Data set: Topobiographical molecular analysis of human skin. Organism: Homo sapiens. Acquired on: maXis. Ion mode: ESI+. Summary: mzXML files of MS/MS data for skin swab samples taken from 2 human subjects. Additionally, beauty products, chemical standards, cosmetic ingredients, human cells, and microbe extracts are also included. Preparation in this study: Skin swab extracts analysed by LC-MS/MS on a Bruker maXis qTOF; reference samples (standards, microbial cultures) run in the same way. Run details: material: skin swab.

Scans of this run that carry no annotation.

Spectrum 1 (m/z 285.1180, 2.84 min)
95.044   524
107.045   667
117.090   643
127.076   595
132.970   595
141.073   524
150.133   524
160.045   595
165.087   571
168.063   548
173.134   714
177.084   524
191.108   571
197.083   548
201.193   643
207.104   571
209.152   571
212.089   571
226.104   571
234.160   595
247.237   1000
267.054   571

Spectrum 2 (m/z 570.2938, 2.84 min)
105.069   293
124.040   333
126.056   320
167.103   387
171.087   360
173.056   293
174.065   293
181.045   293
192.041   320
245.075   307
257.121   440
267.122   307
291.149   373
314.135   307
323.139   307
361.163   1000
366.140   347
400.238   333
416.168   320
421.078   307
460.151   307
509.977   333

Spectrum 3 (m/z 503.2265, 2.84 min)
101.040   85
103.019   195
119.017   45
133.101   146
137.096   79
145.066   95
147.045   383
189.087   61
191.071   206
191.140   132
209.151   314
210.154   98
233.117   50
235.097   222
279.124   147
321.170   35
323.153   59
365.190   65
371.206   40
411.201   172
453.249   1000
454.253   121

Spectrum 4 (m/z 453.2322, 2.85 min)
99.028   80
101.004   70
103.019   239
145.066   211
147.045   1000
148.046   216
149.984   59
165.015   55
165.054   82
175.071   57
189.093   393
190.095   91
191.071   353
195.064   57
233.116   72
235.096   127
247.012   51
275.070   51
291.112   53
363.116   53
417.239   53
435.330   82

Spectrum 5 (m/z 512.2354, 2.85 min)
133.099   382
140.045   436
147.042   454
150.043   527
151.034   618
181.049   854
206.035   400
217.037   473
227.119   473
235.006   400
256.048   400
267.158   600
313.085   418
343.099   1000
343.687   418
344.151   400
356.160   546
456.258   691
476.652   454
477.203   400
493.239   582
510.319   400

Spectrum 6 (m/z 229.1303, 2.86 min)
99.042   451
99.080   412
105.935   451
109.099   588
119.032   569
123.081   471
123.109   431
125.092   471
129.065   412
133.102   746
135.078   412
149.058   746
151.074   726
151.109   412
166.110   451
167.965   412
173.131   412
192.102   726
192.149   471
209.153   1000
227.093   471
227.128   549

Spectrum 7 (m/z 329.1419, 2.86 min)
105.033   147
125.023   97
130.068   81
137.061   75
140.964   84
149.058   1000
151.072   112
174.046   91
181.049   172
189.084   84
197.058   78
202.079   131
210.989   75
211.069   144
229.004   125
233.046   100
234.002   147
277.117   153
285.275   156
295.131   181
295.188   103
327.076   78

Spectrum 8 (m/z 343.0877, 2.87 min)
105.031   558
106.035   82
109.024   42
124.077   42
140.043   41
142.076   38
163.073   1000
164.077   186
178.066   44
181.046   266
182.054   60
182.105   100
223.131   38
248.069   38
264.125   39
285.686   39
319.094   38
323.133   45
325.088   128
327.073   45
341.100   48
341.190   39

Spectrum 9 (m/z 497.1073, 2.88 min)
103.051   70
105.034   70
107.045   76
125.057   70
167.064   67
177.094   73
181.047   1000
193.012   70
199.060   114
217.072   73
267.155   135
272.093   73
316.143   70
337.102   608
338.108   94
339.115   251
343.101   363
343.156   91
357.112   129
415.180   73
440.829   91
495.180   181

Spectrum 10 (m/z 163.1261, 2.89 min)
89.059   46
92.873   13
101.094   153
102.098   20
105.032   192
106.037   14
107.069   1000
108.072   50
109.073   13
119.082   11
123.082   11
131.048   10
137.089   10
138.064   13
145.014   20
145.120   22

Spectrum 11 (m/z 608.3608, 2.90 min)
133.084   174
177.109   165
178.111   39
221.135   89
265.164   107
283.174   29
309.188   43
310.197   31
327.200   51
328.200   30
353.215   62
354.215   38
435.175   38
441.262   40
503.309   34
547.326   67
563.182   32
574.344   32
591.356   1000
592.360   515
593.361   118
594.360   42

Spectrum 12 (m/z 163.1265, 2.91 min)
89.057   88
100.988   36
101.094   170
102.099   31
103.053   42
105.033   334
106.037   35
107.069   1000
108.073   237
119.054   35
131.051   33
139.977   40
143.106   33
145.013   33
145.120   43
159.058   48
163.130   197

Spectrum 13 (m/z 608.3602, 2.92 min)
137.096   97
177.108   172
217.022   81
219.122   81
221.133   169
222.143   84
225.083   88
267.155   1000
268.161   203
309.194   125
344.129   88
365.130   322
365.226   84
380.112   100
397.249   94
443.195   81
447.124   147
503.301   119
517.150   84
591.357   550
592.364   269
605.999   153

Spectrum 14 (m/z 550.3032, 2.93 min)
103.020   157
117.036   49
145.066   95
147.045   483
148.045   89
189.093   59
190.093   60
191.072   352
192.072   51
235.097   252
236.097   79
277.143   62
279.124   111
323.148   65
367.182   65
411.209   46
455.229   92
497.276   1000
498.277   234
499.279   97
547.211   81
548.217   51

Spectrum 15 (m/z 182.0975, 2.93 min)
107.069   99
113.028   23
123.079   23
123.114   20
137.092   21
145.013   15
149.048   10
154.072   30
160.074   12
163.131   1000
164.134   53
165.133   24
180.071   25
180.157   18

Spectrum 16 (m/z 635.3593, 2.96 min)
131.069   159
133.084   952
134.088   162
175.095   74
177.109   1000
178.116   101
219.122   83
221.137   496
223.150   115
265.162   332
284.172   99
309.188   346
319.076   72
327.198   123
337.098   117
353.215   213
397.238   229
415.253   77
441.264   119
503.296   135
591.358   135
617.373   110

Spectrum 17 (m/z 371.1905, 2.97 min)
105.067   193
107.084   299
109.098   78
117.068   132
121.098   151
122.071   85
133.099   1000
134.101   108
135.078   70
137.094   620
138.095   98
149.130   174
150.137   87
163.146   95
173.131   159
191.141   994
192.144   255
193.146   72
209.152   629
210.154   76
337.165   76
369.222   197

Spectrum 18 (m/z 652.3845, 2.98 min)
131.067   89
133.085   180
175.092   69
177.111   316
221.134   181
222.140   53
265.162   161
307.152   76
309.183   109
337.102   1000
338.106   221
339.102   99
353.206   49
365.136   82
371.228   54
397.246   63
439.257   51
503.304   56
547.333   63
635.383   966
636.384   402
637.388   124

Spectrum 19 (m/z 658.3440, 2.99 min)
111.081   553
131.031   553
133.071   579
137.078   579
160.115   605
164.118   579
181.048   790
189.050   632
189.096   605
211.097   579
224.064   684
331.801   605
337.201   605
358.170   658
359.258   605
496.083   684
499.142   579
499.197   579
523.203   684
569.160   605
647.722   605
655.417   1000

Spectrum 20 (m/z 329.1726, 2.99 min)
149.058   1000
199.074   165
211.073   143
212.071   152
219.080   148
221.133   186
237.091   156
241.087   207
249.088   228
251.040   165
275.109   143
291.100   139
295.194   215
309.113   198
309.202   156
310.112   135
311.124   354
311.217   135
312.130   135
315.118   186
318.695   165
327.074   165

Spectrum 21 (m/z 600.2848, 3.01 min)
145.064   136
167.068   209
173.057   166
180.086   162
190.060   138
205.083   485
206.086   87
217.082   182
218.086   93
235.093   324
247.091   127
265.105   1000
266.106   174
315.086   74
332.120   65
371.146   84
383.148   89
401.156   269
402.164   74
544.298   73
581.293   199
582.299   89

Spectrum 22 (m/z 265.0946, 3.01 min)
102.044   178
115.053   401
117.068   113
118.073   117
128.062   168
130.039   110
145.062   189
147.042   129
155.058   127
156.054   141
173.057   802
175.037   117
190.061   376
203.066   219
205.083   1000
206.085   216
209.114   200
217.084   284
219.092   95
223.093   95
235.093   95
249.147   97

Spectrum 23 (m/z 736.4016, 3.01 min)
110.071   153
121.097   159
127.036   140
127.054   178
172.059   178
199.095   159
205.123   159
206.993   140
225.086   140
248.141   236
266.113   210
336.180   191
349.174   153
365.131   236
569.744   153
572.195   147
600.203   153
600.676   147
719.398   1000
720.406   567
721.393   236
734.445   147

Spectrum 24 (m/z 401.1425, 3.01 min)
105.033   175
156.057   209
167.068   416
173.057   200
185.110   187
205.082   254
217.083   664
219.080   200
220.082   244
231.078   216
247.092   197
265.082   219
272.149   286
311.130   168
323.127   203
330.107   241
331.113   406
332.120   171
351.121   444
371.149   336
383.147   1000
384.146   216

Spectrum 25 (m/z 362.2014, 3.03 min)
105.032   359
106.034   59
133.084   297
144.075   380
157.079   59
163.073   1000
164.074   199
166.087   297
177.109   117
188.100   178
189.098   49
217.096   59
221.137   73
273.170   54
283.170   60
301.100   52
309.192   67
321.106   62
359.185   59
359.685   287
360.189   202
360.689   75

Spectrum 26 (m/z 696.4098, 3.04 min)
133.085   273
134.089   53
175.095   38
177.109   188
178.113   30
219.121   24
221.135   78
263.145   26
265.162   101
283.173   31
309.185   67
353.214   83
397.239   73
398.243   31
441.261   25
485.284   31
529.318   46
547.323   32
573.352   31
679.408   1000
680.410   205
681.420   101

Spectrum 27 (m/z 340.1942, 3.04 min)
102.065   109
105.032   333
124.078   167
133.083   478
134.087   58
146.092   89
155.097   415
163.073   1000
168.102   102
175.096   61
177.110   646
178.112   63
181.047   58
199.123   486
221.136   375
243.150   202
265.160   135
283.173   52
296.181   52
321.169   53
338.108   206
338.201   55

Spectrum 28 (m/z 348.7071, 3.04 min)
133.083   275
155.098   73
166.087   109
177.109   203
185.112   991
186.110   84
187.119   55
188.102   58
199.124   139
210.115   111
221.136   171
232.127   57
243.152   100
254.142   64
266.165   59
296.178   85
318.197   60
340.207   1000
340.709   342
341.208   114
341.710   62
347.144   55

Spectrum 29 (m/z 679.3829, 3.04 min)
133.085   345
177.110   230
219.118   125
221.138   203
265.163   75
309.187   198
337.102   725
337.159   102
337.194   93
338.103   223
353.213   215
365.133   1000
366.136   290
397.233   97
441.273   97
459.274   90
493.070   85
503.308   100
547.342   75
548.324   78
599.454   78
635.373   90

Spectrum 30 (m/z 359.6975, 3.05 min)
105.032   361
133.084   128
163.074   1000
164.077   104
166.090   73
177.112   100
199.118   43
210.109   47
217.096   51
232.124   70
233.087   54
254.137   62
263.086   51
340.207   283
340.707   92
343.150   151
344.154   69
348.719   155
349.221   166
351.198   754
351.702   195
352.202   65

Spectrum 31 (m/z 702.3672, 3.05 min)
105.033   143
163.074   291
222.140   143
243.121   154
245.063   275
263.080   209
271.075   159
328.161   154
339.179   148
343.097   231
343.153   214
365.130   1000
393.189   159
416.164   192
439.220   148
465.266   154
513.095   198
513.237   214
515.212   143
603.711   148
681.410   143
699.464   220

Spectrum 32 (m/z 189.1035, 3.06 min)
93.070   51
97.100   170
98.099   40
105.933   36
107.084   82
108.089   31
109.020   40
111.080   36
116.068   34
117.073   31
125.094   1000
126.099   90
127.099   37
135.077   118
143.107   62
146.065   31
153.088   181
161.131   39
162.091   33
167.967   34
171.100   663
187.123   34

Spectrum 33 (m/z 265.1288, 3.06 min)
109.049   199
113.057   290
117.068   183
119.045   214
127.074   244
166.079   199
169.101   206
173.056   328
191.105   260
193.084   206
196.929   199
205.087   267
206.086   336
209.114   1000
219.080   199
220.994   206
235.066   389
235.089   252
245.067   275
249.146   580
263.079   229
263.127   298

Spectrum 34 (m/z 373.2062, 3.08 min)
95.085   56
107.085   51
109.066   36
109.098   284
119.082   70
123.076   55
133.099   85
135.115   268
136.117   69
149.058   64
151.106   91
151.146   50
152.154   40
175.146   244
193.157   233
194.160   79
209.150   60
211.167   1000
212.168   166
213.171   51
302.178   57
321.216   36

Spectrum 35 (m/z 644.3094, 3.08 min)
111.007   210
149.056   302
167.068   218
181.046   319
182.051   294
285.033   244
299.072   218
299.144   1000
300.145   302
303.058   277
305.133   294
307.146   227
331.074   252
365.134   471
365.191   437
366.132   319
443.130   227
507.267   302
625.324   748
626.325   437
641.394   244
642.108   218

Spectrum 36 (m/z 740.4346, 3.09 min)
133.084   208
175.101   40
177.110   108
221.138   98
265.161   52
267.164   37
309.191   90
317.170   33
337.104   34
353.212   47
366.132   32
397.240   55
398.241   31
441.263   53
485.290   88
503.299   30
617.371   30
617.466   34
705.420   31
723.435   1000
724.441   277
725.442   96

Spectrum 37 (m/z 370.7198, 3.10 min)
133.085   309
134.089   43
144.073   90
155.098   63
166.088   72
177.110   224
188.102   101
199.123   123
210.113   92
211.167   51
221.136   244
232.126   48
243.148   101
254.141   43
265.160   105
287.180   45
318.193   76
340.209   55
362.219   1000
362.723   283
363.221   92
363.720   43

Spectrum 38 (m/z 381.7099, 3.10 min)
133.085   82
144.076   39
177.110   105
188.101   77
210.116   61
221.134   32
232.127   83
233.067   51
254.141   64
276.152   80
277.096   36
359.181   35
362.219   260
362.721   115
363.227   59
370.733   268
371.234   130
371.734   45
373.211   1000
373.713   441
374.214   154
379.247   37

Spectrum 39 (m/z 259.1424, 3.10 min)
105.032   319
106.035   75
111.081   85
129.053   136
131.044   85
141.056   75
141.082   75
145.124   81
163.110   78
169.080   98
177.088   1000
178.088   237
182.100   75
183.100   81
187.092   119
204.085   92
225.048   81
225.145   244
237.215   78
242.186   85
253.127   81
257.243   142

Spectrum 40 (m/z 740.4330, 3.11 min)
133.084   244
134.089   147
150.060   147
157.106   167
177.109   327
219.122   154
239.130   160
265.156   231
311.106   173
325.185   147
333.037   218
365.136   244
403.166   154
586.831   154
679.418   180
720.530   154
723.434   1000
724.438   385
725.451   269
726.439   192
737.438   237
737.865   160

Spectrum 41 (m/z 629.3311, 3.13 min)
101.041   130
103.019   364
105.017   142
117.036   103
119.012   124
121.030   161
145.066   412
147.046   1000
148.046   151
181.049   97
189.091   330
191.071   942
233.116   115
235.096   533
279.123   236
297.138   97
321.070   94
351.142   97
367.177   100
379.051   94
411.191   94
453.250   106

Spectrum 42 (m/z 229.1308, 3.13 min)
95.086   404
97.062   443
105.030   404
118.954   462
121.099   423
127.112   1000
139.014   443
139.047   577
146.114   385
149.065   423
149.092   385
153.102   539
155.104   462
163.944   462
169.116   462
179.025   404
183.100   481
185.012   577
195.075   462
209.152   423
215.021   443
227.098   443

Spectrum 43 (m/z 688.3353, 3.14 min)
90.959   133
101.056   144
105.016   144
138.057   133
139.037   144
151.038   139
153.052   133
181.045   222
191.071   189
198.089   139
299.146   283
301.070   167
347.142   139
349.159   161
480.657   172
631.354   228
669.348   1000
670.353   356
671.351   211
683.839   183
684.414   167
686.519   139

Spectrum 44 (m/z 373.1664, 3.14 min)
99.044   629
121.038   685
127.038   629
135.076   771
144.100   714
155.106   629
182.995   657
185.114   771
204.040   685
209.149   1000
213.113   857
217.055   771
231.971   685
250.115   886
252.062   657
284.175   657
297.064   657
297.153   743
299.131   829
324.107   657
336.201   657
337.241   714

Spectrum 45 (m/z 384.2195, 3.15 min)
124.079   56
133.084   743
134.088   103
146.093   82
155.097   249
175.095   58
177.110   1000
178.112   87
190.119   75
195.119   98
199.123   527
219.119   59
221.136   737
222.139   82
243.149   397
265.162   178
287.173   96
307.168   64
309.188   86
340.205   74
362.227   59
371.229   74

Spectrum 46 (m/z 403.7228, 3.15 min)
133.084   172
144.076   62
166.086   75
177.110   93
188.100   78
210.114   86
221.136   59
232.127   79
233.067   37
243.151   41
254.141   95
384.234   195
384.733   151
385.237   37
392.746   293
393.246   245
393.747   93
395.224   1000
395.726   375
396.228   120
396.730   52
401.758   63

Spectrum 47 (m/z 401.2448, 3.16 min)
133.084   160
177.110   115
188.103   48
199.127   42
221.136   119
230.149   30
232.127   70
233.071   44
254.139   82
265.164   32
276.153   43
373.212   35
384.234   426
384.734   134
385.233   32
392.746   642
393.247   289
393.748   93
395.225   1000
395.725   269
396.226   88
399.311   36

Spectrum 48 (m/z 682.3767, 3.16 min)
145.063   69
147.044   74
193.101   78
222.128   58
225.035   56
231.136   60
235.099   85
241.061   58
303.032   56
334.196   62
337.101   676
338.103   297
353.109   56
365.133   1000
366.135   504
367.137   89
367.199   80
373.252   54
406.434   69
436.079   56
629.363   94
630.370   89

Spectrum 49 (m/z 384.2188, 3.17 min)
102.066   112
124.082   66
132.071   72
133.084   1000
134.087   81
155.098   282
177.109   687
185.114   147
195.121   68
199.122   569
221.136   416
222.143   131
223.155   72
225.147   109
238.134   79
243.149   306
265.165   190
269.849   81
287.177   94
362.220   162
362.720   90
381.233   74

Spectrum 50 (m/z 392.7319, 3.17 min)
133.084   293
144.074   165
175.096   79
177.109   158
199.122   266
210.113   94
221.135   140
231.099   81
232.128   192
239.147   94
243.149   222
251.046   108
254.142   103
261.154   91
265.163   81
340.212   111
362.217   94
374.220   113
384.232   1000
384.734   325
385.236   150
391.211   148

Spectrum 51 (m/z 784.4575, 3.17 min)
133.082   429
183.116   429
247.112   429
254.064   447
260.955   411
264.147   411
270.038   464
285.118   518
292.181   554
313.157   447
400.225   411
459.277   411
468.246   429
499.187   429
649.048   464
655.304   429
669.667   429
690.233   429
750.279   411
767.469   1000
768.483   554
769.454   429

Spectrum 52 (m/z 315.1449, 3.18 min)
105.032   171
105.071   37
106.035   34
107.048   169
108.054   25
133.063   78
134.067   31
141.089   20
149.058   583
150.060   65
177.090   74
191.106   35
197.102   27
211.068   24
237.086   43
241.099   21
252.112   21
255.017   32
295.131   34
298.205   29
312.389   23
313.159   1000

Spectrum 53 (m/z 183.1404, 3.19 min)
100.075   11
123.040   14
123.080   11
141.957   14
154.120   35
155.122   10
156.137   1000
157.139   95
158.141   16
159.967   16
167.105   11
181.047   23

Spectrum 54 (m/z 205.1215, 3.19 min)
121.097   73
128.064   134
130.969   67
133.032   73
161.096   64
172.072   70
176.073   73
176.096   134
178.116   1000
179.100   61
179.124   185
182.100   85
187.076   58
189.074   70
189.129   58
194.083   64
194.105   64
196.128   106
203.120   91

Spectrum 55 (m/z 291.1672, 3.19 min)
111.040   117
111.083   50
115.008   46
129.052   1000
130.055   115
147.061   155
156.131   73
174.073   48
188.072   54
189.077   48
193.131   56
201.111   98
211.125   107
212.096   73
227.108   48
230.107   115
231.112   59
235.052   48
235.073   63
247.081   46
257.119   82
267.034   48

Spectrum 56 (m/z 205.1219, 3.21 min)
105.032   43
105.071   41
111.012   47
111.041   51
120.077   54
125.096   41
129.018   43
133.087   41
147.081   60
157.106   43
176.095   58
177.960   58
178.056   41
178.118   1000
179.121   206
183.146   41
185.134   43
186.161   49
187.022   41
196.125   34
197.007   41
198.126   41

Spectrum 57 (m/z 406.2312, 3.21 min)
102.067   304
124.079   152
133.084   943
155.096   300
156.134   171
168.104   143
177.110   1000
183.145   133
190.115   122
199.122   690
211.093   99
221.104   196
221.136   493
222.136   215
225.147   129
233.078   108
243.151   428
265.163   401
287.170   137
309.188   205
331.203   103
384.226   105

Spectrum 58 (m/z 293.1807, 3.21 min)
95.084   153
156.137   192
193.116   232
194.084   537
201.109   350
201.156   192
207.085   282
211.127   712
212.093   1000
212.124   169
213.095   299
214.109   164
219.116   158
220.130   249
225.096   175
230.104   943
248.114   508
267.058   209
277.202   220
280.187   582
283.081   260
291.030   158

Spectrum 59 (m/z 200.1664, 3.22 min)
101.059   53
140.042   78
156.136   1000
157.097   67
157.140   182
167.008   61
179.002   67
183.100   64
183.147   735
183.178   72
184.151   160

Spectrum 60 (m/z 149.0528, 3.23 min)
105.032   1000
106.034   91
130.043   13
138.064   14
147.071   13

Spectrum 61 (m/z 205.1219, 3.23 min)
105.032   221
119.953   87
121.097   100
147.028   82
148.064   112
163.029   95
165.066   95
178.118   1000
179.122   173
182.052   104
187.079   87
190.032   91
193.012   95
196.128   268

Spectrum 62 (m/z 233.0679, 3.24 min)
96.962   184
105.033   266
112.076   211
118.999   220
131.083   184
139.033   193
147.004   220
157.087   248
162.119   193
163.030   184
172.113   275
173.077   211
191.031   202
197.013   275
197.072   211
208.126   1000
209.064   220
211.077   193
221.071   275
225.152   220
226.119   211
231.103   202

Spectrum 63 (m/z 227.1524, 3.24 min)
95.082   76
105.030   292
109.096   76
119.051   61
121.099   78
125.094   63
126.086   82
127.111   76
130.023   1000
137.022   97
143.111   84
149.057   950
150.063   162
153.097   93
156.107   63
157.089   78
197.141   61
207.134   74
209.149   119
211.095   498
212.096   100
225.144   63
